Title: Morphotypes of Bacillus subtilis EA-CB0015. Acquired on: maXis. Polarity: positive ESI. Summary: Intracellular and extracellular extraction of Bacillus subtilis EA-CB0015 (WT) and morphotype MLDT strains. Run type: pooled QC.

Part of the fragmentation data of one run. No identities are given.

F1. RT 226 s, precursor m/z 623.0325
289.9418 7
331.9520 12
351.9607 8
393.9693 25
413.9773 14
415.9724 14
455.9868 21
457.9820 6
475.9928 22
477.9882 40
540.0057 100
541.0077 14
558.0157 32
623.0318 82

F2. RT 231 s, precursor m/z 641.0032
160.9929 6
342.1100 4
382.9662 5
396.9358 6
443.9564 4
518.0097 7
562.0137 6
581.9605 8
582.0212 10
583.0024 5
597.1905 5
602.0239 100
603.0244 25
637.9580 8

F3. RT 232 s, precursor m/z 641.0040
136.0710 6
242.9781 5
245.1334 5
321.0001 6
333.9514 5
426.4380 5
439.2170 5
455.9865 6
518.0017 6
563.0357 5
572.9085 5
582.0067 6
602.0225 100
603.0168 7

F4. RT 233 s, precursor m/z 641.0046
287.9437 6
333.0627 6
335.8464 5
391.9870 6
510.3798 6
518.0050 15
540.0090 7
542.0059 8
562.0131 10
582.0235 11
602.0245 100
603.0203 14
637.8751 5
637.9602 5

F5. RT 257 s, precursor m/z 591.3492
191.0856 3
233.1329 20
234.1355 4
278.1893 100
279.1928 21

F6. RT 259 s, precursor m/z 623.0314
289.9439 7
331.9512 11
351.9604 8
393.9709 23
413.9778 15
415.9733 14
455.9869 18
457.9826 6
475.9935 21
477.9898 40
540.0060 100
541.0086 13
558.0173 34
623.0334 90

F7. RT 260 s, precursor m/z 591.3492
105.0746 3
117.0737 3
155.0866 5
191.0871 4
233.1334 26
234.1368 4
278.1910 100
279.1933 20

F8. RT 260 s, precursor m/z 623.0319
289.9419 7
331.9539 13
351.9596 11
393.9693 26
413.9752 14
415.9709 13
455.9869 21
457.9826 7
475.9921 26
477.9882 40
540.0052 100
541.0099 13
558.0156 34
623.0314 95

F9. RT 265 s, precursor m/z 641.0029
150.8970 8
166.9895 9
202.9730 8
291.1569 8
292.9998 8
326.8096 11
352.0242 9
518.0021 12
521.9988 8
540.0048 8
582.0289 11
599.0862 10
602.0239 100
622.0335 16

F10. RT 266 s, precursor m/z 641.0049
195.1506 9
209.1234 9
277.0193 9
290.8434 8
360.8316 14
428.1042 8
471.1936 9
518.0024 11
536.0040 9
558.0101 9
582.0290 17
602.0178 100
603.0236 27
622.0226 21

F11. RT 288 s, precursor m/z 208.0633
128.0614 12
184.1120 100
185.1128 18
193.0359 10
206.1916 13

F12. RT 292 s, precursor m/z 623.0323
289.9428 8
331.9548 12
351.9586 9
393.9697 24
413.9765 14
415.9709 14
455.9864 20
457.9825 6
475.9931 24
477.9893 40
540.0063 100
541.0087 13
558.0175 34
623.0332 87

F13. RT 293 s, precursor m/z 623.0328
289.9441 6
331.9554 12
351.9589 9
393.9704 22
413.9776 15
415.9717 15
455.9864 20
457.9854 7
475.9932 23
477.9900 39
540.0079 100
541.0086 11
558.0184 36
623.0345 88

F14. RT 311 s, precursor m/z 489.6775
268.0968 10
314.0864 11
319.0958 11
328.1019 32
333.1118 53
334.1139 5
342.1174 100
343.1204 10
388.1053 3
489.6783 15

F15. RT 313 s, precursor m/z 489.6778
268.0961 27
269.0984 25
286.1107 32
314.0869 12
316.0851 19
319.0915 13
328.0970 34
333.1090 45
334.1016 19
342.1194 100
343.1193 12
344.1102 12
388.1068 35
390.1032 26

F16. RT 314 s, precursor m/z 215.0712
133.9268 13
134.0663 12
139.0280 15
162.0908 39
167.1379 16
171.1327 14
176.1048 14
184.1102 95
187.1204 28
189.1206 20
190.0892 46
199.0517 15
201.0543 13
212.1048 100

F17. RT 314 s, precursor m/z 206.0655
100.9800 87
107.0676 70
126.0514 64
129.0681 66
155.0376 63
160.0503 71
166.0989 74
181.0233 100
184.1138 78
193.0352 75

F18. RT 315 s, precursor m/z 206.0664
105.0742 33
138.0592 26
152.0252 33
160.0673 33
164.0945 28
169.0034 30
184.1154 100
184.9192 28
190.0540 36
203.0195 27

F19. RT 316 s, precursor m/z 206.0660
165.1149 100
179.0599 50
183.1047 49
184.1080 86
204.1231 51

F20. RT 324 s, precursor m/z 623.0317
289.9430 8
331.9551 12
351.9599 11
393.9695 25
413.9760 16
415.9718 15
455.9860 25
457.9792 6
475.9939 25
477.9885 38
540.0058 100
541.0093 11
558.0153 34
623.0327 92

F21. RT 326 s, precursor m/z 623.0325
289.9435 6
331.9527 12
351.9587 9
393.9698 25
413.9752 16
415.9719 14
455.9869 23
457.9811 7
475.9936 24
477.9883 41
540.0052 100
541.0093 12
558.0162 35
623.0325 85

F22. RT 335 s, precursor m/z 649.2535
336.0673 4
336.1206 76
337.1047 100
338.1073 16

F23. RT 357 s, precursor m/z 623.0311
289.9419 8
331.9522 13
351.9604 8
393.9696 21
413.9760 16
415.9713 14
455.9852 20
457.9831 8
475.9923 22
477.9876 41
540.0051 100
541.0070 12
558.0157 34
623.0312 95

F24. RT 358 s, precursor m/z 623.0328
289.9458 7
331.9530 13
351.9589 10
393.9703 20
413.9763 17
415.9718 17
455.9875 23
457.9818 7
475.9929 25
477.9884 35
540.0054 100
541.0072 13
558.0156 34
623.0321 92

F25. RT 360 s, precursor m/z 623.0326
289.9428 7
331.9535 14
351.9595 8
393.9703 24
413.9753 16
415.9732 15
455.9862 19
457.9832 8
475.9943 20
477.9889 41
540.0064 100
541.0065 14
558.0165 38
623.0324 81

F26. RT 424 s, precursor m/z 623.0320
289.9436 8
331.9512 13
351.9584 10
353.9540 8
393.9693 26
413.9757 15
415.9722 14
455.9862 23
475.9927 26
477.9884 42
540.0059 100
541.0101 11
558.0147 34
623.0321 75

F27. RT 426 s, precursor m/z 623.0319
289.9420 9
331.9535 15
351.9584 10
393.9698 26
413.9761 19
415.9721 16
455.9871 21
457.9815 6
475.9940 22
477.9890 37
540.0052 100
541.0095 9
558.0172 35
623.0308 85

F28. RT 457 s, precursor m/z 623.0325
289.9433 6
331.9534 15
351.9596 11
393.9680 23
413.9753 13
415.9695 15
455.9871 22
457.9837 7
475.9917 26
477.9883 36
540.0051 100
541.0088 11
558.0162 30
623.0312 80

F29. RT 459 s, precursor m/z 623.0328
289.9418 8
331.9528 14
351.9596 10
393.9684 24
413.9760 16
415.9723 17
455.9854 19
457.9829 6
475.9933 26
477.9888 42
540.0056 95
541.0050 11
558.0154 34
623.0326 100

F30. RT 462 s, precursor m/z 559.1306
95.0848 5
106.9659 6
195.1772 6
223.0642 17
225.0432 12
227.0399 13
285.0091 6
288.0132 6
299.0618 10
301.0601 6
301.2084 6
356.0685 5
357.0692 11
559.1293 100

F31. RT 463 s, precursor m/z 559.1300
224.0713 4
225.0433 6
225.0629 5
227.0413 8
228.0189 4
268.9915 6
285.0147 4
286.9968 9
300.0551 5
301.0584 9
302.0577 4
356.0750 4
358.0705 7
559.1349 100

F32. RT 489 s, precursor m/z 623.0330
331.9544 13
351.9593 8
353.9554 7
393.9697 26
413.9761 17
415.9722 17
455.9850 20
457.9837 8
475.9928 21
477.9892 38
540.0070 100
541.0078 8
558.0145 38
623.0330 88

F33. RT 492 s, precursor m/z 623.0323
289.9417 8
331.9525 16
351.9586 11
393.9696 25
413.9740 14
415.9704 17
455.9870 22
457.9816 8
475.9932 24
477.9880 45
540.0063 100
541.0084 15
558.0173 36
623.0319 87

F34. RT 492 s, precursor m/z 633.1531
223.0661 10
225.0593 9
226.0467 6
227.0460 5
285.0121 5
300.0610 9
301.0559 13
346.8087 6
355.0745 6
357.0670 9
359.0270 6
375.0741 5
375.0945 6
633.1526 100

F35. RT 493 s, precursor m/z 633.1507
223.0662 8
225.0424 5
227.0401 11
285.0157 7
286.0116 6
287.0075 6
299.0571 10
300.0638 8
301.0581 13
356.0675 7
357.0634 16
358.0671 8
375.0789 5
633.1494 100

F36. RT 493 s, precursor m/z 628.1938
223.0625 75
224.0635 22
225.0413 51
285.0110 96
299.0604 88
300.0576 24
303.0236 16
355.0688 100
356.0659 48
357.0633 30
359.0291 35
360.0288 17
371.1039 17
373.0840 17

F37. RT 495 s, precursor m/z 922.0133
139.1477 4
168.9709 6
189.0470 5
198.9794 5
242.8500 5
263.1573 5
265.1007 5
293.1700 4
298.0362 5
475.0097 4
677.9777 4
789.9951 6
873.4307 4
922.0147 100

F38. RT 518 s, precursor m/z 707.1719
223.0669 5
224.0691 5
225.0547 5
287.0052 5
299.0634 10
300.0630 11
302.0628 5
355.0703 12
356.0624 7
357.0691 8
359.0294 11
361.0208 10
431.0807 6
707.1707 100

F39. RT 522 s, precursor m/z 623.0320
331.9522 14
351.9563 8
393.9703 25
395.9644 7
413.9757 16
415.9713 17
455.9885 23
457.9828 6
475.9919 22
477.9883 42
540.0048 100
541.0065 13
558.0154 34
623.0314 80

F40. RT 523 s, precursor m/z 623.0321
289.9419 8
331.9535 15
351.9574 13
393.9684 27
413.9746 19
415.9717 13
455.9869 23
457.9821 8
475.9944 24
477.9883 43
540.0052 100
541.0085 16
558.0157 36
623.0338 93

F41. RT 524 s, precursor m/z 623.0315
289.9441 7
331.9546 17
351.9609 8
393.9698 23
413.9782 15
415.9734 19
455.9869 22
457.9859 6
475.9930 19
477.9887 40
540.0049 100
541.0112 10
558.0172 36
623.0326 89

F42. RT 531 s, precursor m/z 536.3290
147.1188 6
253.0433 92
254.0452 11
271.0532 11
282.2771 31
283.2844 6
299.3043 5
309.1051 100
310.1053 15
327.1166 5
365.1643 67
366.1703 9
421.2336 10
422.2395 9

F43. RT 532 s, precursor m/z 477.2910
147.1170 9
253.0419 100
254.0445 13
271.0560 13
309.1038 45
310.1071 7
327.1193 4
365.1670 20

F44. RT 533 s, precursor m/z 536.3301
147.1176 9
253.0426 100
254.0480 10
271.0542 5
282.2800 9
309.1042 68
310.1100 13
327.1154 9
365.1664 62
366.1708 14
383.1791 3
421.2223 5
422.2374 3
499.2725 4

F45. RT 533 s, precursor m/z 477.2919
147.1179 11
177.0182 4
252.9960 4
253.0432 100
254.0048 3
254.0423 10
255.0508 5
271.0547 8
309.1050 40
310.1096 4
327.1158 3
365.1703 20
366.1696 3

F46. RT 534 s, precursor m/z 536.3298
147.1165 12
253.0441 100
254.0497 7
271.0513 6
281.2968 11
282.2780 51
283.2868 14
299.3023 11
309.1060 83
310.1080 18
365.1661 75
366.1657 18
383.1786 7
421.2276 10

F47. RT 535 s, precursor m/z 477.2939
147.1221 15
171.0176 11
190.9009 7
208.0772 8
252.9632 7
253.0073 21
253.0431 100
254.0296 7
309.1033 37
323.1140 9
327.1114 7
363.1608 7
365.1695 18
383.1762 8

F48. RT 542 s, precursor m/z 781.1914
167.0540 7
224.0673 8
225.0453 10
299.0628 10
301.0600 12
355.0708 20
356.0706 10
357.0656 17
358.0700 9
359.0279 14
360.0302 9
361.0269 10
373.0834 8
781.1886 100

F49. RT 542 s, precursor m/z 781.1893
167.0583 7
223.0627 12
225.0396 7
285.0080 13
299.0587 15
300.0582 8
300.0815 6
301.0596 7
355.0690 15
356.0717 10
357.0666 9
359.0281 12
361.0359 9
781.1863 100

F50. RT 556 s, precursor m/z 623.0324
289.9433 10
331.9522 15
351.9596 9
393.9713 23
413.9753 9
415.9728 16
455.9868 23
475.9926 26
477.9910 39
478.9882 7
540.0066 100
541.0049 13
558.0176 32
623.0307 87

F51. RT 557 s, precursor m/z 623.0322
269.9357 6
289.9452 7
331.9506 14
351.9584 11
393.9711 28
413.9760 17
415.9722 13
455.9868 21
475.9916 21
477.9879 43
540.0063 100
541.0085 13
558.0167 35
623.0309 90

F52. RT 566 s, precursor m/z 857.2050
190.8997 10
223.0696 11
237.1100 7
300.0626 8
302.0584 8
355.0729 9
356.0745 20
357.0742 9
358.0585 11
359.0277 9
373.0755 9
855.1279 11
855.2079 100
857.2076 78

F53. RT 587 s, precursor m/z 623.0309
289.9414 8
331.9527 14
351.9572 10
393.9709 26
413.9754 14
415.9709 18
455.9872 21
457.9774 8
475.9908 23
477.9843 40
540.0048 100
541.0073 11
558.0189 27
623.0334 74

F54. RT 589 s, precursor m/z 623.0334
289.9436 14
331.9505 12
351.9546 9
393.9722 26
413.9753 17
415.9729 22
455.9861 20
457.9776 9
475.9908 23
477.9871 47
540.0043 100
540.9995 12
558.0146 37
623.0307 86

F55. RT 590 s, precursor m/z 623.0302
287.9455 8
290.9264 8
331.9548 17
373.9622 8
393.9670 22
413.9766 14
415.9691 16
455.9868 22
475.9909 21
477.9854 45
540.0066 100
541.0016 11
558.0192 37
623.0305 76

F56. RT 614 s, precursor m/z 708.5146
216.9196 7
439.2055 17
440.2105 9
495.2664 100
496.2648 30
551.3306 82
552.3269 32
553.3265 6
607.2926 7
607.3875 68
608.3973 29
609.3815 6
663.4469 51
664.4508 19

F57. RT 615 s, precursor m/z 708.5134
439.2034 20
440.2047 7
495.1879 3
495.2653 88
496.2677 32
497.2685 5
551.3270 100
552.3314 34
553.3318 8
607.3911 76
608.3971 32
609.3997 5
663.4551 36
664.4579 18

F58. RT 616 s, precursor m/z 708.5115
439.2032 25
440.2073 6
495.2654 97
496.2699 29
497.2723 7
551.3271 100
552.3303 38
553.3365 5
607.3903 75
608.3918 30
609.3895 6
663.4531 40
664.4568 17
665.4566 4

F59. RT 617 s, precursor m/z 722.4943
439.1982 6
495.2613 30
496.2741 5
551.3256 25
552.3333 10
607.3927 14
608.3912 7
663.4557 5
664.4622 5
685.4354 100
686.4377 7

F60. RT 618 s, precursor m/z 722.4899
297.1243 3
317.1301 3
439.1971 7
495.2613 35
496.2683 8
551.3322 28
552.3235 8
607.3887 17
608.4041 7
663.4537 8
685.4394 100
686.4296 6
